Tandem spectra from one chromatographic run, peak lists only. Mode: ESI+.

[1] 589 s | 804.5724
117.090 <999>; 175.132 <900>; 447.293 <850>; 505.334 <753>; 389.251 <722>; 563.377 <681>; 621.418 <637>; 679.463 <546>; 233.175 <488>; 737.501 <478>

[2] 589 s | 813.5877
447.292 <999>; 505.333 <937>; 621.418 <859>; 117.090 <794>; 563.376 <776>; 175.132 <718>; 679.462 <685>; 389.250 <684>; 737.504 <565>; 157.104 <473>

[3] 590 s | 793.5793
117.090 <999>; 175.132 <858>; 108.085 <645>; 157.122 <534>; 115.075 <499>; 233.173 <448>; 87.044 <391>; 137.106 <335>; 99.080 <326>; 166.127 <155>

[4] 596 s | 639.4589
639.459 <999>; 317.208 <696>; 345.239 <162>; 325.196 <146>; 337.103 <117>; 318.212 <111>; 637.439 <67>; 335.218 <54>; 326.204 <44>; 319.218 <36>

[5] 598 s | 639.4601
639.462 <999>; 317.208 <745>; 325.196 <225>; 345.240 <148>; 337.106 <136>; 318.210 <132>; 637.510 <63>; 326.200 <54>; 637.389 <53>; 637.442 <51>

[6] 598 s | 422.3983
180.989 <999>; 152.994 <426>; 162.978 <331>; 422.400 <242>; 324.322 <223>; 134.982 <173>; 198.998 <147>; 348.323 <130>; 170.118 <119>; 96.045 <109>

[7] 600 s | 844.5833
844.585 <999>; 447.292 <78>; 117.091 <70>; 563.375 <66>; 505.334 <65>; 621.422 <64>; 389.254 <58>; 679.458 <55>; 186.123 <53>; 737.504 <52>

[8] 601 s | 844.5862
844.584 <999>; 563.376 <77>; 621.419 <67>; 447.292 <64>; 505.335 <62>; 117.091 <57>; 389.251 <55>; 679.462 <51>; 737.504 <47>; 175.132 <45>

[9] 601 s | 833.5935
117.091 <999>; 175.133 <843>; 447.292 <626>; 679.463 <612>; 621.418 <570>; 563.376 <567>; 389.250 <563>; 505.332 <525>; 115.074 <479>; 233.173 <454>

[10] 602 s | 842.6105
505.335 <999>; 447.293 <818>; 117.090 <795>; 621.420 <748>; 389.249 <702>; 563.376 <637>; 175.132 <629>; 679.461 <629>; 737.500 <521>; 186.124 <460>

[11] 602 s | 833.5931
175.132 <999>; 117.090 <936>; 505.333 <774>; 447.291 <697>; 389.249 <647>; 563.374 <603>; 115.075 <548>; 233.174 <521>; 621.419 <508>; 679.459 <502>

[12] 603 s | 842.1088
621.418 <999>; 117.090 <969>; 175.132 <900>; 563.379 <872>; 505.334 <846>; 389.250 <817>; 447.292 <798>; 679.459 <622>; 737.503 <595>; 233.174 <574>

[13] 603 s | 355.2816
355.283 <999>; 88.073 <104>; 102.093 <104>

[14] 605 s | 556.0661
264.267 <999>; 447.289 <296>; 389.251 <266>; 117.090 <260>; 175.134 <246>; 108.087 <231>; 282.277 <200>; 87.045 <167>; 505.336 <165>; 157.123 <161>

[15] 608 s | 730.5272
117.091 <999>; 108.086 <914>; 175.132 <863>; 137.106 <549>; 115.075 <502>; 157.120 <433>; 233.173 <416>; 99.080 <393>; 166.127 <351>; 87.045 <269>

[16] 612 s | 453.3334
187.036 <999>; 453.330 <246>; 149.060 <114>; 188.041 <92>; 451.269 <90>; 451.221 <59>; 270.315 <53>; 240.266 <45>; 336.798 <42>

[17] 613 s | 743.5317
117.090 <999>; 505.334 <959>; 679.456 <949>; 467.307 <884>; 438.290 <845>; 409.266 <770>; 496.328 <708>; 737.498 <691>; 447.295 <653>; 175.133 <634>

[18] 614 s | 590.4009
590.401 <999>; 174.071 <142>; 447.294 <126>; 232.112 <111>; 175.070 <110>; 249.060 <105>; 203.093 <102>; 365.146 <79>; 563.376 <67>; 233.110 <66>

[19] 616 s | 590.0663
590.066 <999>; 174.071 <195>; 249.060 <132>; 203.092 <121>; 232.112 <120>; 155.078 <92>; 389.253 <78>; 447.290 <70>; 365.145 <67>; 175.071 <66>

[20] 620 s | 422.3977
180.988 <999>; 152.994 <507>; 422.398 <411>; 162.979 <394>; 348.323 <228>; 405.395 <132>; 198.999 <127>; 306.316 <117>; 324.325 <112>; 134.980 <101>

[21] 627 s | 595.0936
317.208 <999>; 108.086 <769>; 117.090 <662>; 87.044 <508>; 447.294 <429>; 115.074 <399>; 157.122 <393>; 175.131 <389>; 505.336 <368>; 389.247 <364>

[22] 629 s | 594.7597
108.085 <999>; 117.091 <732>; 447.293 <561>; 175.132 <497>; 157.122 <460>; 137.107 <445>; 87.044 <430>; 317.207 <393>; 505.331 <380>; 99.081 <356>

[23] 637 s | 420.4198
420.419 <999>; 180.989 <874>; 152.994 <461>; 162.978 <262>; 168.137 <241>; 332.331 <142>; 198.996 <125>; 134.982 <120>; 403.417 <53>; 80.048 <50>

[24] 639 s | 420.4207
420.420 <999>; 180.989 <879>; 152.993 <645>; 162.979 <385>; 199.000 <184>; 168.138 <161>; 134.985 <153>; 332.332 <80>; 181.991 <70>; 80.049 <66>

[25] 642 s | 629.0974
629.096 <999>; 505.333 <122>; 447.291 <122>; 203.092 <108>; 621.421 <100>; 174.071 <93>; 389.251 <87>; 438.289 <84>; 380.246 <76>; 117.091 <75>

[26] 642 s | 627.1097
624.031 <999>; 625.500 <729>; 447.292 <726>; 389.251 <723>; 203.092 <669>; 505.332 <649>; 621.420 <648>; 175.131 <603>; 174.072 <567>; 155.077 <533>

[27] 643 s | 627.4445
447.292 <999>; 203.092 <996>; 232.113 <969>; 174.070 <966>; 505.332 <888>; 117.090 <884>; 625.505 <824>; 563.374 <823>; 621.415 <819>; 389.250 <807>

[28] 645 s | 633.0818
629.432 <999>; 629.764 <788>; 174.072 <604>; 249.063 <403>; 630.096 <346>; 203.092 <332>; 621.419 <327>; 232.114 <324>; 307.101 <322>; 261.134 <309>

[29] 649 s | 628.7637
628.762 <999>; 232.111 <165>; 447.293 <148>; 621.418 <141>; 505.336 <129>; 249.064 <117>; 203.094 <111>; 174.072 <107>; 389.248 <100>; 563.377 <85>

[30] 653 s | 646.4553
337.105 <999>; 621.419 <773>; 563.379 <701>; 389.253 <663>; 438.284 <625>; 447.296 <616>; 467.304 <614>; 505.336 <569>; 155.079 <565>; 409.264 <535>

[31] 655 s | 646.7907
447.292 <999>; 337.104 <840>; 621.416 <770>; 438.292 <735>; 117.091 <733>; 389.254 <721>; 563.379 <679>; 232.113 <677>; 505.334 <620>; 155.078 <599>

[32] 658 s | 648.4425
648.443 <999>; 337.104 <160>; 447.291 <157>; 389.249 <111>; 621.417 <110>; 380.246 <103>; 563.372 <96>; 203.091 <83>; 505.325 <80>; 467.305 <77>

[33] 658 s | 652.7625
337.103 <999>; 649.111 <305>; 649.445 <243>; 203.090 <240>; 563.381 <224>; 174.073 <216>; 249.061 <207>; 307.100 <197>; 232.113 <195>; 338.109 <179>

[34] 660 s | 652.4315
337.104 <999>; 649.112 <555>; 648.778 <511>; 203.093 <355>; 174.072 <265>; 232.113 <240>; 649.444 <231>; 621.419 <209>; 249.061 <193>; 233.111 <190>

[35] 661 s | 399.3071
399.308 <999>; 396.423 <236>; 397.423 <147>; 161.131 <64>; 397.383 <43>; 147.117 <42>; 397.290 <39>; 133.102 <37>; 115.966 <34>

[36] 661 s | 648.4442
648.443 <999>; 337.105 <206>; 447.289 <135>; 621.417 <116>; 438.288 <99>; 563.378 <96>; 117.090 <94>; 232.113 <83>; 389.248 <79>; 203.091 <78>

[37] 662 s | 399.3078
399.308 <999>; 396.423 <116>; 397.426 <74>; 175.144 <43>; 95.083 <42>; 133.973 <37>; 135.114 <34>; 147.117 <30>; 397.288 <30>; 91.054 <28>

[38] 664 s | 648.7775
648.778 <999>; 337.104 <508>; 389.251 <194>; 621.417 <187>; 447.292 <165>; 117.090 <153>; 409.265 <121>; 438.287 <117>; 505.335 <113>; 563.374 <109>

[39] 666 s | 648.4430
648.444 <999>; 337.105 <671>; 337.277 <223>; 621.419 <132>; 117.089 <129>; 203.093 <128>; 389.251 <113>; 447.291 <113>; 380.245 <99>; 232.119 <99>

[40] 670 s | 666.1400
447.294 <999>; 505.330 <766>; 467.313 <729>; 621.417 <654>; 563.376 <642>; 175.133 <619>; 117.090 <610>; 380.247 <569>; 496.328 <488>; 467.812 <483>

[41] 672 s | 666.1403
447.292 <999>; 505.332 <904>; 563.377 <837>; 117.092 <740>; 621.417 <736>; 389.253 <712>; 409.267 <662>; 438.284 <659>; 175.132 <612>; 380.246 <566>

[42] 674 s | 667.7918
667.792 <999>; 389.250 <156>; 563.378 <126>; 505.334 <126>; 447.291 <125>; 467.310 <98>; 621.418 <95>; 409.268 <88>; 117.091 <87>; 438.291 <87>

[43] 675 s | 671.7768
668.126 <999>; 668.459 <759>; 668.794 <386>; 174.072 <149>; 669.129 <149>; 621.416 <144>; 667.794 <144>; 203.091 <122>; 563.382 <116>; 247.045 <111>

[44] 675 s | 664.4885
447.293 <999>; 505.334 <808>; 563.374 <797>; 389.250 <706>; 409.268 <681>; 621.417 <660>; 438.288 <660>; 467.311 <586>; 117.091 <581>; 175.132 <445>

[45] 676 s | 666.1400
505.333 <999>; 447.294 <974>; 389.249 <958>; 117.090 <759>; 563.374 <747>; 621.421 <732>; 380.247 <636>; 496.330 <544>; 409.269 <515>; 438.284 <498>

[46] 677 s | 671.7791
668.126 <999>; 668.462 <887>; 668.793 <421>; 203.093 <194>; 669.136 <158>; 174.074 <145>; 667.787 <121>; 563.373 <118>; 261.135 <113>; 621.413 <105>

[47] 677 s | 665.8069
447.295 <999>; 505.334 <870>; 621.421 <800>; 409.268 <743>; 389.251 <728>; 563.376 <724>; 438.289 <712>; 117.091 <668>; 467.310 <562>; 175.132 <497>

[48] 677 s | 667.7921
667.791 <999>; 447.294 <105>; 505.336 <95>; 563.379 <88>; 409.267 <87>; 621.420 <85>; 389.251 <82>; 438.288 <66>; 380.246 <62>; 467.310 <60>

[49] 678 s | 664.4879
495.266 <999>; 447.293 <955>; 117.091 <833>; 621.418 <796>; 563.381 <700>; 380.245 <680>; 505.335 <680>; 551.328 <675>; 661.544 <622>; 389.248 <609>

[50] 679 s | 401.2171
352.679 <999>; 399.309 <785>; 353.179 <515>; 353.676 <467>; 264.102 <359>; 147.117 <254>; 248.070 <245>; 191.144 <217>; 271.108 <196>; 344.663 <151>

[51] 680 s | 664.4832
495.264 <999>; 551.332 <724>; 607.394 <528>; 552.335 <321>; 439.201 <320>; 447.291 <259>; 496.270 <241>; 505.337 <226>; 621.418 <218>; 409.267 <217>

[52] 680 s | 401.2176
352.678 <999>; 399.307 <703>; 353.677 <489>; 353.179 <454>; 248.070 <345>; 264.101 <343>; 147.114 <264>; 354.178 <245>; 271.109 <207>; 191.143 <199>

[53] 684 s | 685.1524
447.292 <999>; 438.288 <852>; 496.328 <828>; 117.092 <804>; 467.304 <694>; 505.333 <691>; 186.125 <677>; 563.379 <640>; 389.250 <620>; 621.417 <610>

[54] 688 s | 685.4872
447.293 <999>; 117.091 <896>; 679.465 <779>; 563.376 <772>; 505.334 <727>; 409.266 <663>; 525.353 <535>; 389.248 <515>; 438.287 <508>; 496.322 <473>

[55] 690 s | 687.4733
687.472 <999>; 679.460 <200>; 621.415 <166>; 447.293 <162>; 563.376 <155>; 389.252 <149>; 438.286 <146>; 505.334 <144>; 409.267 <122>; 117.092 <114>

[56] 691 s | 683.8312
447.293 <999>; 679.458 <694>; 438.283 <611>; 467.307 <561>; 505.332 <556>; 117.090 <538>; 621.423 <503>; 389.249 <502>; 438.790 <480>; 563.372 <457>

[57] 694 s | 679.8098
365.135 <999>; 337.104 <470>; 366.140 <250>; 409.267 <162>; 447.291 <156>; 563.376 <141>; 117.090 <135>; 438.294 <126>; 389.249 <119>; 505.334 <114>

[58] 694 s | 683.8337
447.292 <999>; 621.419 <954>; 679.461 <801>; 438.292 <789>; 409.264 <716>; 505.334 <713>; 117.091 <683>; 563.379 <641>; 389.252 <612>; 175.132 <577>

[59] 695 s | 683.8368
447.294 <999>; 505.336 <799>; 389.251 <789>; 563.378 <693>; 409.268 <676>; 496.332 <669>; 679.461 <666>; 175.133 <647>; 117.090 <637>; 467.310 <597>

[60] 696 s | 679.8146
365.135 <999>; 337.104 <407>; 366.139 <240>; 447.295 <237>; 389.250 <171>; 409.270 <149>; 438.292 <144>; 338.108 <132>; 467.310 <125>; 505.336 <122>

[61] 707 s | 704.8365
365.135 <999>; 366.135 <151>; 438.288 <144>; 389.252 <129>; 409.268 <126>; 505.332 <125>; 621.417 <118>; 175.133 <110>; 447.291 <110>; 467.306 <101>

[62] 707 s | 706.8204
365.135 <999>; 706.822 <875>; 366.137 <190>; 447.293 <138>; 679.464 <117>; 409.266 <109>; 621.418 <101>; 438.287 <100>; 563.379 <87>; 438.789 <85>

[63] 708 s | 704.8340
365.137 <999>; 679.462 <180>; 447.294 <147>; 621.422 <147>; 389.246 <146>; 505.334 <146>; 117.092 <143>; 438.292 <132>; 366.137 <123>; 563.380 <113>

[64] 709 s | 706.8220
365.136 <999>; 706.819 <950>; 366.138 <193>; 438.287 <176>; 679.458 <155>; 409.268 <148>; 389.252 <143>; 380.247 <134>; 621.414 <112>; 447.293 <105>

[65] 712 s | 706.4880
706.485 <999>; 365.135 <334>; 496.330 <81>; 679.460 <80>; 447.293 <80>; 438.287 <78>; 366.139 <72>; 505.332 <70>; 351.225 <69>; 467.307 <68>

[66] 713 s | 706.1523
706.151 <999>; 365.135 <370>; 467.309 <97>; 447.292 <81>; 366.137 <77>; 496.327 <75>; 621.419 <74>; 679.463 <73>; 389.248 <72>; 438.286 <71>

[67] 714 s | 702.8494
365.135 <999>; 389.249 <558>; 447.292 <540>; 409.268 <500>; 438.287 <484>; 467.311 <430>; 496.327 <429>; 679.459 <414>; 505.337 <398>; 175.134 <387>

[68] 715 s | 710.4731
706.822 <999>; 707.154 <777>; 365.136 <673>; 707.484 <289>; 366.141 <166>; 706.490 <160>; 707.828 <63>; 707.579 <41>; 249.063 <38>; 708.159 <36>

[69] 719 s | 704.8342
365.135 <999>; 409.266 <214>; 438.287 <204>; 467.307 <203>; 447.293 <185>; 679.464 <183>; 621.421 <156>; 380.245 <149>; 496.331 <139>; 563.379 <137>

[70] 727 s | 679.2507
365.135 <999>; 337.104 <510>; 366.140 <204>; 338.107 <108>; 367.138 <21>

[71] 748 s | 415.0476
149.059 <999>; 105.033 <396>; 283.024 <254>; 239.000 <189>; 212.983 <161>; 150.983 <104>; 265.016 <83>; 150.064 <79>; 168.993 <68>; 195.011 <59>

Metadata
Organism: Homo sapiens
MS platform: maXis
Preparation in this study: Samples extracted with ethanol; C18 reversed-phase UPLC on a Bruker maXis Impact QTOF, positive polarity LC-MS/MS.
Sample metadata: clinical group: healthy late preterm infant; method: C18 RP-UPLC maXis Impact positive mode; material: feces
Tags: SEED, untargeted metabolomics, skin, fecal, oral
